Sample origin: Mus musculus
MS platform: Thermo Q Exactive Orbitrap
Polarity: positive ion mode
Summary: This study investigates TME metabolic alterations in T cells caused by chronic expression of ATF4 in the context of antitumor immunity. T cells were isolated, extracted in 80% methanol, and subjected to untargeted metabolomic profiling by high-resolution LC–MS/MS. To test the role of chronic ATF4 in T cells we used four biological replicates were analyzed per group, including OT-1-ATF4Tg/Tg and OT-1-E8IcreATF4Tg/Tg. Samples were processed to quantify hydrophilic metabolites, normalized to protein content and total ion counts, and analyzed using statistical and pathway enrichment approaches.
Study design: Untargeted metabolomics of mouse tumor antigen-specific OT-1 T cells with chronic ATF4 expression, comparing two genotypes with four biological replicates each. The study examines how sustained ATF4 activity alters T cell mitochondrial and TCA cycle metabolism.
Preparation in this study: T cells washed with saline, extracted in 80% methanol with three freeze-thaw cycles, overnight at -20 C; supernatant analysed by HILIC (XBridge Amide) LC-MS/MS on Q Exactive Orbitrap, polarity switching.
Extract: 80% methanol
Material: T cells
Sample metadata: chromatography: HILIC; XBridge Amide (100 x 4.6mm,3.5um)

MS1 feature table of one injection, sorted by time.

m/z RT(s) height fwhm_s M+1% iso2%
60.0446 643 5.1e5 146 - -
81.0447 645 1.5e6 94 - -
106.0498 647 1.8e6 10 - -
171.1490 648 1.0e6 43 - -
625.1137 648 6.8e5 17 21 6
125.0709 648 5.9e5 10 - -
133.0606 650 1.5e7 15 4 1
146.1175 650 2.9e6 10 7 -
150.0581 650 1.0e6 14 - -
76.0757 650 7.9e5 17 4 -
608.0879 650 6.7e5 17 20 5
83.0603 653 3.6e6 12 - -
216.0628 655 1.4e6 17 5 -
90.0549 664 1.7e6 56 - -
158.1650 664 9.6e5 24 - -
83.0603 666 3.7e6 36 - -
124.0869 666 1.3e6 68 - -
125.0709 667 7.6e5 26 - -
150.0581 669 9.5e5 16 - -
74.0964 669 6.0e5 149 - -
79.9896 671 1.2e6 92 - -
136.9399 679 1.4e7 5 - -
146.1650 679 1.3e7 51 7 -
166.0861 679 3.9e6 24 - -
94.9295 679 1.5e6 7 - -
664.1148 679 1.1e6 9 24 6
150.0582 679 9.6e5 39 - -
584.0877 679 8.5e5 9 17 5
132.1018 681 2.5e7 65 - -
118.0862 681 6.0e6 53 - -
81.9877 681 8.3e5 9 - -
174.8862 681 6.9e5 9 - -
212.8419 681 5.8e5 8 - -
79.9897 686 1.2e7 10 2 -
123.0552 691 9.6e5 63 - -
212.0428 691 4.9e5 10 - -
136.9400 693 5.0e7 19 2 14
234.9168 693 1.8e7 15 4 22
79.9896 693 1.2e7 13 2 10
176.8751 693 8.2e6 19 1 21
332.8935 693 5.1e6 13 7 27
94.9295 693 4.6e6 19 - -
166.9506 693 1.8e6 19 4 13
112.8956 693 1.1e6 20 - -
430.8704 693 8.4e5 13 8 33
290.8830 693 7.6e5 13 6 30
96.9277 693 7.2e5 20 - -
138.9193 695 8.2e5 20 - -
316.9195 698 2.8e6 8 6 20
104.9919 698 9.8e5 7 - -
274.9092 698 5.8e5 7 - -
414.8964 698 5.6e5 8 8 25
218.9429 700 1.0e7 8 4 13
64.0159 700 4.7e6 5 - -
160.9011 700 3.8e6 8 - -
398.9224 700 7.9e5 7 - -
162.8992 700 4.9e5 8 - -
79.9896 701 7.3e6 10 - -
105.0422 701 7.0e6 5 - -
300.9457 701 4.2e6 8 6 13
78.9556 701 1.5e6 10 - -
150.9766 701 7.1e5 13 - -
258.9354 701 6.3e5 8 - -
324.9067 701 6.1e5 8 - -
122.9454 701 5.4e5 10 - -
120.9661 703 1.3e7 15 2 8
144.9273 703 4.7e6 10 - -
83.0603 703 4.0e6 8 - -
242.9615 703 1.9e6 13 4 5
382.9485 703 1.6e6 10 9 14
464.9516 703 7.4e5 8 9 14
161.9925 703 5.4e5 13 - -
202.9691 705 1.8e7 18 4 7
284.9719 705 1.4e7 25 6 6
135.0027 705 2.7e6 7 - -
308.9330 705 1.6e6 13 5 6
390.9360 705 7.2e5 13 10 -
366.9747 706 6.1e6 30 8 6
448.9778 706 3.0e6 35 11 -
530.9811 706 1.5e6 35 14 -
612.9828 706 7.6e5 36 17 -
62.9819 708 1.5e6 10 - -
104.9922 710 9.2e7 10 2 -
83.0603 710 3.3e6 10 - -
64.0159 711 4.0e7 12 - -
104.9880 711 6.2e5 16 - -
104.9922 718 9.8e7 8 - -
64.0159 718 4.6e7 8 - -
135.0027 721 4.2e6 53 - -
162.9507 721 7.5e5 58 - -
104.9885 723 8.6e5 33 - -
246.9506 723 5.2e5 53 - -
64.0159 728 6.1e7 8 - -
146.0187 728 3.7e7 48 - -
270.9774 728 3.4e6 54 - -
217.0058 728 1.6e6 56 - -
497.9666 728 6.7e5 38 - -
80.9478 728 5.4e5 64 - -
105.0422 729 2.6e7 35 - -
292.9592 729 1.2e7 53 6 -
